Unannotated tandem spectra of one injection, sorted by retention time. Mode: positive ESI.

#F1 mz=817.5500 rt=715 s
ms2 <- data.frame(mz = c(800.5077, 688.2081, 632.1241, 576.1240, 219.0453),
  I = c(4, 12, 82, 100, 10))

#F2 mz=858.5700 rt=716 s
ms2 <- data.frame(mz = c(841.6791, 840.5655, 822.5383, 821.2379, 814.6644, 813.7858, 812.1641, 802.4059, 801.4476, 800.4160, 798.8189, 798.1318, 777.4397, 774.0506, 773.3281, 765.5997, 761.3895, 760.3880, 754.5358, 737.2327, 722.7397, 716.3414, 713.4720, 702.4817, 652.3237, 600.0947, 583.4651, 534.5340, 509.3832, 499.1796, 475.2831, 449.8195, 398.3496, 334.1677, 324.1963, 239.1519),
  I = c(25, 100, 30, 23, 12, 16, 19, 31, 14, 23, 12, 34, 13, 19, 96, 13, 14, 12, 18, 19, 23, 17, 14, 24, 18, 13, 12, 12, 20, 19, 16, 15, 15, 12, 14, 17))

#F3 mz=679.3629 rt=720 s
ms2 <- data.frame(mz = c(662.3785, 661.3565, 659.9661, 650.4410, 647.3808, 643.7336, 643.0360, 633.1519, 630.6488, 623.3820, 621.3571, 620.2911, 619.3742, 618.7034, 616.1783, 605.4385, 594.0623, 567.2708, 561.8129, 549.3464, 545.5005, 543.1462, 524.4409, 520.2603, 505.1263, 490.5327, 461.2339, 451.2372, 447.1516, 413.2398, 396.3272, 359.0867, 324.9880, 293.0275, 185.0075, 184.0883),
  I = c(61, 100, 7, 7, 9, 12, 16, 6, 5, 20, 28, 5, 22, 12, 5, 5, 16, 5, 6, 11, 6, 5, 7, 8, 6, 5, 5, 5, 8, 5, 8, 7, 6, 6, 6, 5))

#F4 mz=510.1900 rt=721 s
ms2 <- data.frame(mz = c(461.0385, 460.1940, 453.0432, 239.0203, 238.0034, 236.9987),
  I = c(100, 6, 4, 16, 8, 17))

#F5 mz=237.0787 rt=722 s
ms2 <- data.frame(mz = c(219.1949, 209.9966, 209.2191, 191.2475, 189.0574),
  I = c(100, 4, 28, 9, 9))

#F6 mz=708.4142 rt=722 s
ms2 <- data.frame(mz = c(690.6154, 650.3931, 623.2484, 622.2633, 621.2111, 598.3810, 537.4011, 184.0393),
  I = c(17, 6, 11, 9, 100, 3, 4, 5))

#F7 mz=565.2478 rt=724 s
ms2 <- data.frame(mz = c(509.0841, 453.0231, 335.0677, 279.0716, 271.1235, 241.1599, 215.0833),
  I = c(100, 9, 21, 5, 10, 4, 4))

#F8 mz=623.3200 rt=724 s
ms2 <- data.frame(mz = c(623.3174, 566.2501, 510.1862, 435.1600, 434.1574, 433.1544, 378.0952, 377.0919, 322.0311, 321.0286, 296.1122, 295.1099, 244.9977, 239.0472, 190.1674, 189.1644, 148.1202, 147.1169),
  I = c(100, 2, 1, 12, 44, 28, 5, 5, 2, 2, 2, 3, 5, 2, 1, 2, 3, 6))

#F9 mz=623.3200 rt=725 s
ms2 <- data.frame(mz = c(567.1699, 566.2321, 565.4717, 511.1241, 510.1429, 509.1076, 455.0782, 454.0728, 453.1816, 435.0952, 434.0985, 433.0884, 378.1012, 377.0122, 352.1649, 351.1875, 337.1200, 336.2107, 335.1487, 321.0382, 296.0788, 280.1306, 279.0300, 273.2007, 272.1450, 271.1077, 243.1492, 242.2020, 241.1668, 224.0439, 222.9075, 216.0918, 215.1555),
  I = c(100, 47, 7, 43, 33, 5, 3, 6, 4, 14, 73, 45, 9, 8, 5, 4, 8, 12, 7, 5, 4, 7, 7, 8, 12, 7, 4, 5, 6, 3, 4, 3, 5))

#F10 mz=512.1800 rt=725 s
ms2 <- data.frame(mz = c(241.0724, 240.0776, 239.0763, 238.0805, 237.0796),
  I = c(21, 26, 100, 31, 44))

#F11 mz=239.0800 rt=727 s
ms2 <- data.frame(mz = c(222.2196, 221.1380, 211.9453, 208.0988, 203.0919, 195.1274, 192.7799, 181.1795, 179.1850, 177.1145, 165.0275, 160.9990, 142.9360, 132.8979, 123.0885, 95.1009, 89.0562, 82.9977),
  I = c(11, 100, 9, 12, 7, 5, 4, 7, 23, 8, 3, 34, 3, 15, 18, 5, 19, 4))

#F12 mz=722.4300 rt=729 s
ms2 <- data.frame(mz = c(705.3776, 704.5945, 703.6015, 695.6185, 686.7566, 685.1099, 678.3984, 677.5236, 676.4591, 664.5076, 662.4758, 661.3751, 660.4501, 659.2940, 658.6707, 645.7485, 638.2069, 637.3566, 636.4101, 633.5400, 624.7048, 618.2557, 605.5897, 592.4720, 590.2529, 586.3728, 536.8795, 511.4470, 503.0790, 494.2616, 489.5053, 335.3402, 311.3340, 249.1343, 184.0332, 177.1668),
  I = c(100, 26, 21, 4, 5, 4, 4, 5, 5, 11, 22, 10, 4, 5, 4, 4, 7, 20, 4, 4, 6, 5, 5, 4, 4, 24, 4, 5, 4, 4, 4, 6, 6, 4, 6, 5))

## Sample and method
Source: Homo sapiens
Instrument: LTQ Velos ETD
Study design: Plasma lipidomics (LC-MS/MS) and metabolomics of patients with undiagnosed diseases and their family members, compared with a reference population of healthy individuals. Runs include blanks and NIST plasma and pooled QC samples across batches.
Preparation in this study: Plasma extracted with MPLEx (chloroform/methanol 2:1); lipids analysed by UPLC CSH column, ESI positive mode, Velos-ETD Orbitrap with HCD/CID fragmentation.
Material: blood plasma
Clinical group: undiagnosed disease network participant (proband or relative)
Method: LC-MS/MS lipidomics, positive mode
Title: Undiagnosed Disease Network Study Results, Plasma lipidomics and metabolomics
